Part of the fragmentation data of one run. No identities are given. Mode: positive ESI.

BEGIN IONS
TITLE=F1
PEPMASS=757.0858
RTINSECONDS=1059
738.5849 100
739.5190 42
576.4808 30
577.4100 10
558.3616 4
736.5082 3
737.5695 2
737.9930 2
558.5155 2
737.2173 1
594.5371 1
END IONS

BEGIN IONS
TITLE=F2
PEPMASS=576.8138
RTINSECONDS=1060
259.1091 100
558.4848 73
276.0715 50
396.2166 41
559.5338 40
538.5227 25
341.9767 21
260.1632 21
300.1570 21
277.0919 19
280.1859 17
539.4286 17
397.2404 14
558.2125 14
392.9595 12
553.2719 11
503.3654 11
546.2418 8
510.1464 8
265.2094 8
540.3015 7
553.7742 6
END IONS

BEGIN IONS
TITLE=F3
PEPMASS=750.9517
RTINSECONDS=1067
552.3704 100
488.1660 58
384.1469 42
553.4218 41
480.1674 41
470.2389 41
489.2150 37
273.0919 35
577.5219 33
480.4952 29
570.3662 28
470.0521 28
433.8657 27
572.9906 25
736.9907 25
233.2717 25
571.3036 23
718.0231 22
276.0914 21
588.4144 21
360.3343 21
668.4573 19
END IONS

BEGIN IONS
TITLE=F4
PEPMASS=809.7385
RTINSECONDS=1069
791.4037 100
792.4967 79
791.6060 42
648.3908 40
789.5106 35
761.4872 32
541.1078 31
599.0547 23
510.2404 21
478.2091 19
630.3903 18
508.9612 17
439.0558 17
611.5258 17
790.5758 16
329.9280 15
762.3167 15
438.1839 15
353.8657 15
515.1157 14
689.5530 12
317.9904 12
END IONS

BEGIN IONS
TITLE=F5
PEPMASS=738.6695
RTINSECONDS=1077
558.4753 100
276.1024 40
456.2212 26
480.2190 22
258.9744 19
259.2131 19
576.4165 16
277.1511 14
560.5007 14
498.2167 11
559.4843 10
396.0604 9
457.2537 9
575.2739 8
540.2405 7
576.1207 7
260.0636 7
294.1526 7
556.3973 6
474.2214 5
384.8968 5
538.4655 5
END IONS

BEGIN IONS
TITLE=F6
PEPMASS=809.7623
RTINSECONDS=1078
791.4656 100
599.3981 84
762.4286 39
629.3130 38
334.9905 33
761.5031 28
398.8805 26
631.2096 24
696.4524 23
432.9918 21
598.4594 19
792.3779 19
541.1100 18
789.1470 17
773.4237 16
527.2409 16
348.9908 16
679.0532 16
732.4853 15
774.5248 15
792.0262 15
601.3032 15
END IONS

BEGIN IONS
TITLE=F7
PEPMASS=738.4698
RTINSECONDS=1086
456.1988 100
558.5496 91
457.3122 63
576.3674 56
276.1100 54
259.0748 30
480.3010 29
577.4280 21
474.1851 21
277.2407 20
559.4030 20
538.4984 19
300.1566 18
556.5266 18
539.3981 18
396.2407 17
639.3660 16
561.4973 15
542.0217 14
236.1733 14
718.1129 13
707.3344 12
END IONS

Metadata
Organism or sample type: Fungi
Instrument: amaZon X
Preparation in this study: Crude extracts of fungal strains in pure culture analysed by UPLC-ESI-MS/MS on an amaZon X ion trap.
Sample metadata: material: crude extract of pure fungal culture; method: UPLC-ESI-MS/MS, amaZon X; setting: root endosphere isolate
Study: Metabolomics-based chemotaxonomy of root endophytic fungi - UPLC-ESI-MS/MS dataset
